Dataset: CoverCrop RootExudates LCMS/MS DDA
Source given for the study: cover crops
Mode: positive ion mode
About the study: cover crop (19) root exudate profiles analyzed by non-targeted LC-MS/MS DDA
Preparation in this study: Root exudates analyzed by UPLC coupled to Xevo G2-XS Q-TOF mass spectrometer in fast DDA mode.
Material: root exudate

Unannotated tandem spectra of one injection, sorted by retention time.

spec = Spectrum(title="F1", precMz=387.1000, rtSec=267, mass_to_charge=[98.105, 101.029, 101.066, 150.064, 158.126, 171.062, 198.064, 198.127, 215.188, 216.045, 217.101, 217.117, 220.116, 223.118, 227.064, 227.184, 229.070, 230.071, 233.159, 241.010, 242.069, 266.181, 269.100, 278.139, 287.154, 297.088, 305.160, 311.117, 319.983, 329.130, 370.243, 370.260, 387.103], rel=[2, 3, 3, 2, 3, 3, 2, 6, 3, 2, 6, 6, 3, 2, 2, 3, 100, 4, 2, 3, 3, 2, 3, 2, 3, 4, 3, 2, 2, 3, 2, 6, 3])

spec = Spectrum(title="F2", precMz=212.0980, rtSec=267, mass_to_charge=[55.054, 67.053, 72.050, 77.041, 80.057, 83.086, 84.045, 90.904, 93.022, 98.036, 100.116, 109.057, 112.035, 112.042, 112.047, 112.973, 115.044, 117.063, 118.068, 127.065, 128.070, 130.050, 135.060, 141.035, 143.131, 149.028, 153.065, 156.056, 156.078, 172.090, 182.100, 183.094, 183.099, 184.113, 196.092, 197.118], rel=[15, 6, 8, 16, 7, 20, 100, 8, 8, 6, 6, 6, 11, 28, 9, 6, 8, 6, 6, 6, 19, 100, 6, 6, 15, 11, 10, 10, 12, 11, 8, 6, 15, 11, 6, 7])

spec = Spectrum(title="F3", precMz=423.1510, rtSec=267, mass_to_charge=[124.109, 126.095, 149.023, 159.083, 162.018, 171.114, 182.142, 184.078, 200.074, 202.125, 209.043, 209.053, 209.073, 211.092, 227.061, 228.063, 232.027, 238.150, 252.092, 257.180, 262.228, 263.132, 286.180, 293.095, 321.117, 325.224, 341.127, 357.799, 360.133, 378.087, 378.222, 380.276, 383.020, 405.234, 406.057, 406.190], rel=[26, 24, 23, 36, 33, 20, 21, 23, 20, 24, 38, 82, 20, 19, 100, 27, 21, 40, 30, 29, 23, 20, 20, 21, 20, 23, 29, 20, 22, 25, 22, 20, 26, 21, 20, 41])

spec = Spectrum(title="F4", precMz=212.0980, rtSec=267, mass_to_charge=[55.057, 67.937, 77.042, 84.044, 84.094, 86.097, 93.990, 105.027, 105.034, 107.082, 111.053, 112.036, 112.043, 113.046, 115.053, 115.060, 116.049, 118.064, 124.019, 128.061, 130.049, 130.058, 130.914, 133.069, 136.024, 136.084, 139.043, 149.022, 156.086, 171.086, 171.120, 182.094, 183.100, 184.121, 197.119, 198.073], rel=[6, 6, 8, 100, 12, 5, 5, 7, 17, 15, 16, 33, 31, 6, 6, 10, 6, 6, 7, 6, 49, 19, 7, 11, 6, 6, 6, 14, 13, 6, 11, 15, 6, 6, 9, 9])

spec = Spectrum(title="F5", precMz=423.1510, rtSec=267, mass_to_charge=[91.058, 149.022, 151.060, 156.063, 165.078, 166.134, 167.045, 174.147, 175.062, 180.101, 181.057, 184.029, 186.117, 208.065, 209.047, 209.057, 225.020, 227.045, 227.057, 227.067, 260.071, 277.130, 286.178, 295.235, 311.126, 325.176, 363.120, 379.223, 383.128, 383.214, 405.102, 405.189, 405.204, 405.231, 421.357, 423.148], rel=[27, 32, 45, 29, 26, 31, 49, 29, 32, 29, 62, 26, 29, 28, 67, 37, 26, 57, 100, 41, 26, 29, 31, 42, 26, 29, 30, 50, 29, 34, 33, 30, 26, 37, 29, 46])

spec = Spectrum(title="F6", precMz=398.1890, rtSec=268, mass_to_charge=[74.024, 89.063, 91.057, 105.071, 107.084, 107.090, 117.070, 119.085, 130.085, 133.088, 135.120, 145.068, 145.100, 145.109, 147.115, 163.112, 164.118, 173.101, 174.104, 191.096, 191.107, 192.110, 193.100, 205.141, 206.134, 209.110, 209.120, 210.126, 252.143, 269.176, 274.299, 312.103, 320.195, 380.237, 381.213, 381.249], rel=[11, 41, 13, 13, 24, 13, 35, 27, 58, 9, 13, 13, 97, 48, 26, 100, 12, 41, 11, 13, 80, 13, 12, 10, 11, 20, 65, 14, 9, 12, 10, 13, 25, 14, 10, 22])

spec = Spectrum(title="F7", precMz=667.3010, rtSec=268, mass_to_charge=[109.034, 131.052, 140.072, 145.051, 192.114, 238.069, 269.108, 269.809, 287.042, 331.092, 332.032, 359.178, 377.103, 383.091, 391.142, 398.113, 424.264, 445.078, 451.173, 476.115, 484.971, 489.766, 492.212, 508.179, 514.224, 530.224, 539.135, 558.756, 570.176, 577.302, 606.263, 622.406, 625.274], rel=[33, 32, 37, 33, 33, 32, 33, 49, 61, 38, 39, 36, 49, 45, 49, 100, 34, 36, 32, 33, 34, 63, 41, 32, 54, 38, 34, 38, 53, 37, 59, 57, 47])

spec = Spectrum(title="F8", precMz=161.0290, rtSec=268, mass_to_charge=[77.040, 79.047, 79.056, 79.953, 88.020, 91.044, 91.056, 103.056, 103.071, 105.035, 105.069, 106.031, 106.039, 107.065, 107.088, 115.052, 116.055, 117.071, 118.039, 118.060, 118.082, 119.064, 128.063, 128.068, 129.067, 131.048, 131.079, 131.092, 132.051, 132.082, 134.064, 145.061, 145.086, 146.071, 146.076, 146.090], rel=[66, 3, 4, 3, 3, 3, 12, 7, 4, 100, 4, 3, 4, 5, 8, 21, 3, 3, 3, 7, 3, 5, 4, 5, 6, 4, 3, 6, 3, 4, 4, 7, 4, 4, 11, 6])

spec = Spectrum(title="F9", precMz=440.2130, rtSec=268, mass_to_charge=[98.093, 104.109, 105.109, 106.074, 116.070, 130.085, 149.023, 152.082, 159.003, 163.077, 166.095, 184.075, 185.162, 213.170, 234.141, 251.155, 253.229, 255.064, 258.110, 265.103, 273.041, 276.146, 284.078, 286.104, 296.081, 323.067, 338.244, 341.118, 358.134, 365.103, 368.263, 379.133, 395.085, 422.239, 423.227, 440.213], rel=[10, 17, 8, 12, 15, 16, 15, 11, 10, 8, 11, 100, 14, 10, 11, 12, 11, 24, 13, 9, 11, 8, 9, 9, 11, 8, 15, 13, 9, 8, 16, 9, 10, 10, 17, 13])

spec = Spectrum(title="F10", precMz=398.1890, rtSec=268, mass_to_charge=[74.025, 75.033, 79.053, 86.102, 87.049, 89.056, 95.055, 107.085, 108.098, 117.070, 119.085, 119.092, 121.068, 124.086, 130.087, 135.118, 135.127, 145.102, 146.107, 147.111, 147.119, 157.143, 163.111, 181.115, 191.106, 191.118, 192.113, 205.120, 209.119, 286.131, 288.204, 294.028, 320.191, 380.237, 380.258, 381.209], rel=[29, 6, 6, 13, 10, 7, 11, 16, 8, 26, 21, 15, 6, 7, 55, 8, 10, 78, 6, 9, 10, 6, 39, 6, 100, 18, 15, 13, 63, 10, 6, 6, 25, 34, 23, 10])

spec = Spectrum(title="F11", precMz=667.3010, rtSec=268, mass_to_charge=[70.062, 115.084, 176.027, 184.081, 199.112, 249.121, 251.007, 280.087, 287.051, 289.140, 312.149, 350.186, 366.181, 367.098, 369.154, 369.183, 379.182, 396.232, 398.239, 424.094, 424.155, 428.140, 433.072, 434.206, 436.158, 451.096, 484.050, 505.203, 522.692, 537.375, 542.186, 556.273, 576.125, 601.843, 613.326, 636.257], rel=[26, 31, 37, 27, 23, 25, 22, 29, 29, 23, 29, 47, 62, 24, 25, 24, 24, 29, 31, 25, 45, 46, 23, 100, 38, 35, 24, 28, 26, 26, 35, 23, 25, 32, 24, 42])

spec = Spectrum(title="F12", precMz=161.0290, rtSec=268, mass_to_charge=[51.031, 77.038, 77.046, 78.042, 79.054, 79.063, 91.050, 91.058, 91.063, 103.053, 103.060, 105.030, 105.037, 105.061, 105.077, 106.043, 107.056, 108.068, 115.055, 117.049, 117.070, 118.045, 118.051, 119.062, 120.003, 129.068, 131.049, 131.083, 131.091, 133.097, 133.105, 143.089, 145.064, 147.072, 147.103, 157.091], rel=[7, 100, 14, 16, 12, 5, 15, 8, 10, 5, 9, 38, 84, 5, 9, 17, 10, 10, 57, 5, 12, 10, 5, 10, 7, 7, 6, 24, 8, 5, 5, 7, 7, 7, 7, 13])
